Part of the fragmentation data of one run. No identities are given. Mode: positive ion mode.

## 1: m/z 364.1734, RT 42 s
| m/z | rel. int. |
|---|---|
| 364.1771 | 999 |
| 309.2461 | 126 |
| 130.0866 | 125 |
| 84.0814 | 111 |
| 123.0443 | 104 |
| 120.0811 | 97 |
| 346.1659 | 88 |
| 86.0971 | 83 |
| 309.2766 | 74 |
| 70.0658 | 70 |

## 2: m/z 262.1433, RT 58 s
| m/z | rel. int. |
|---|---|
| 262.1436 | 999 |
| 216.1018 | 129 |
| 244.0959 | 98 |
| 159.0922 | 67 |
| 148.1117 | 59 |
| 86.0969 | 58 |
| 84.0812 | 58 |
| 132.0804 | 56 |
| 84.0452 | 51 |
| 144.0807 | 45 |

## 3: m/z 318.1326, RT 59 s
| m/z | rel. int. |
|---|---|
| 318.1339 | 999 |
| 86.0970 | 192 |
| 84.0452 | 93 |
| 70.0658 | 93 |
| 84.0815 | 90 |
| 132.1025 | 81 |
| 107.9740 | 55 |

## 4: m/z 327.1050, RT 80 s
| m/z | rel. int. |
|---|---|
| 327.1043 | 999 |
| 84.0813 | 128 |
| 180.1132 | 97 |
| 169.8070 | 77 |
| 243.1454 | 76 |
| 149.8520 | 73 |
| 168.1012 | 65 |
| 70.0657 | 62 |
| 66.9177 | 57 |
| 66.9213 | 56 |

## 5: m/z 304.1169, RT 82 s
| m/z | rel. int. |
|---|---|
| 304.1180 | 999 |
| 286.1075 | 128 |
| 84.0813 | 102 |
| 134.0608 | 75 |
| 81.0341 | 66 |
| 286.1422 | 65 |
| 165.0169 | 64 |
| 113.0536 | 59 |
| 75.0502 | 56 |
| 65.0397 | 55 |

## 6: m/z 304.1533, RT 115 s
| m/z | rel. int. |
|---|---|
| 304.1549 | 999 |
| 286.1070 | 156 |
| 275.1150 | 152 |
| 84.0814 | 125 |
| 86.0969 | 114 |
| 81.0341 | 106 |
| 244.0977 | 84 |
| 120.0811 | 79 |
| 144.1015 | 78 |
| 177.2060 | 50 |

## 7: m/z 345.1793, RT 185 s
| m/z | rel. int. |
|---|---|
| 327.1675 | 999 |
| 345.1800 | 719 |
| 190.0840 | 192 |
| 202.0847 | 127 |
| 327.0911 | 108 |
| 327.1278 | 87 |
| 178.0839 | 75 |
| 299.0998 | 53 |
| 253.0878 | 49 |
| 230.0812 | 47 |

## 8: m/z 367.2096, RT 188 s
| m/z | rel. int. |
|---|---|
| 367.2087 | 999 |
| 137.0600 | 200 |
| 126.0919 | 191 |
| 224.1282 | 144 |
| 138.0636 | 130 |
| 86.0973 | 109 |
| 84.0813 | 100 |
| 335.0546 | 100 |
| 70.0660 | 95 |
| 81.0341 | 89 |

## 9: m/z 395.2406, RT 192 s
| m/z | rel. int. |
|---|---|
| 395.2411 | 999 |
| 279.1931 | 133 |
| 377.2302 | 85 |
| 86.0970 | 83 |
| 126.0917 | 79 |
| 81.0343 | 76 |
| 84.0810 | 74 |
| 377.2820 | 68 |
| 95.0495 | 66 |
| 116.0704 | 63 |

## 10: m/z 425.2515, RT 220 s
| m/z | rel. int. |
|---|---|
| 425.2528 | 999 |
| 81.0341 | 195 |
| 301.1874 | 138 |
| 126.0920 | 105 |
| 148.0734 | 99 |
| 177.0553 | 93 |
| 86.0971 | 92 |
| 147.0441 | 82 |
| 84.0815 | 82 |
| 143.0850 | 76 |

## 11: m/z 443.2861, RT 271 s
| m/z | rel. int. |
|---|---|
| 443.2837 | 999 |
| 149.0962 | 171 |
| 151.0759 | 137 |
| 397.2579 | 136 |
| 95.0858 | 99 |
| 81.0703 | 92 |
| 135.1167 | 82 |
| 107.0854 | 68 |
| 265.0122 | 67 |
| 275.8285 | 65 |

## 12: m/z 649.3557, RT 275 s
| m/z | rel. int. |
|---|---|
| 202.0839 | 999 |
| 315.1672 | 707 |
| 148.0732 | 345 |
| 313.1518 | 280 |
| 327.1678 | 277 |
| 617.3290 | 213 |
| 492.2471 | 208 |
| 190.0839 | 163 |
| 325.1519 | 119 |
| 232.0929 | 58 |

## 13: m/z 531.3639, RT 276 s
| m/z | rel. int. |
|---|---|
| 140.0681 | 999 |
| 531.3698 | 825 |
| 141.0717 | 136 |
| 110.0634 | 55 |

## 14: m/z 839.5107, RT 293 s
| m/z | rel. int. |
|---|---|
| 411.1982 | 999 |
| 429.2090 | 760 |
| 409.1822 | 166 |
| 427.1909 | 125 |
| 447.2171 | 125 |
| 407.1664 | 49 |
| 446.2101 | 49 |

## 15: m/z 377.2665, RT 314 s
| m/z | rel. int. |
|---|---|
| 377.2667 | 999 |
| 103.0394 | 115 |
| 299.2368 | 104 |
| 217.1949 | 98 |
| 317.2461 | 90 |
| 81.0709 | 86 |
| 135.1177 | 82 |
| 85.0292 | 76 |
| 359.2558 | 73 |
| 121.1015 | 61 |

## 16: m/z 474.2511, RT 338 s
| m/z | rel. int. |
|---|---|
| 415.2135 | 999 |
| 433.2244 | 763 |
| 469.2457 | 683 |
| 451.2342 | 469 |
| 413.2004 | 356 |
| 359.1891 | 290 |
| 203.0212 | 248 |
| 153.0409 | 190 |
| 357.1720 | 188 |
| 341.1781 | 178 |

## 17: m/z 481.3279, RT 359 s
| m/z | rel. int. |
|---|---|
| 481.3249 | 999 |
| 318.2479 | 123 |
| 317.2449 | 118 |
| 213.9138 | 31 |

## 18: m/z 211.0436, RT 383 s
| m/z | rel. int. |
|---|---|
| 119.9573 | 999 |
| 152.0067 | 480 |
| 137.9675 | 320 |
| 169.0801 | 162 |
| 168.0771 | 150 |
| 187.9947 | 107 |
| 169.9840 | 67 |
| 150.0656 | 58 |
| 151.0106 | 53 |
| 160.9835 | 53 |

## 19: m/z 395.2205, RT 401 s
| m/z | rel. int. |
|---|---|
| 331.1773 | 999 |
| 189.0056 | 705 |
| 174.9899 | 620 |
| 313.1667 | 474 |
| 173.0106 | 452 |
| 177.0059 | 440 |
| 349.1880 | 434 |
| 158.9951 | 343 |
| 116.9722 | 339 |
| 145.0157 | 324 |

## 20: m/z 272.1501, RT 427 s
| m/z | rel. int. |
|---|---|
| 272.1501 | 999 |
| 230.1403 | 434 |
| 231.1235 | 161 |
| 149.0714 | 67 |
| 168.0502 | 62 |

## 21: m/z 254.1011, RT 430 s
| m/z | rel. int. |
|---|---|
| 195.0117 | 999 |
| 254.1025 | 541 |
| 152.0068 | 284 |
| 194.9968 | 269 |
| 237.0255 | 225 |

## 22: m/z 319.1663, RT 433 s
| m/z | rel. int. |
|---|---|
| 319.1660 | 999 |
| 230.8333 | 53 |
| 67.0550 | 44 |
| 63.9558 | 42 |

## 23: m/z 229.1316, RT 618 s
| m/z | rel. int. |
|---|---|
| 188.1057 | 999 |
| 187.0975 | 407 |
| 147.0791 | 183 |
| 147.0667 | 123 |
| 65.0267 | 44 |
| 50.0614 | 43 |
| 171.8187 | 42 |
| 89.9298 | 40 |

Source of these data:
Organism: Homo sapiens
Acquired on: Q Exactive
Run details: clinical group: rheumatoid arthritis; method: C18 reverse phase, ESI positive, Q Exactive; time: visit T1; treatment: anti-inflammatory diet; material: feces; extract: methanol-water (1:1)
Dataset: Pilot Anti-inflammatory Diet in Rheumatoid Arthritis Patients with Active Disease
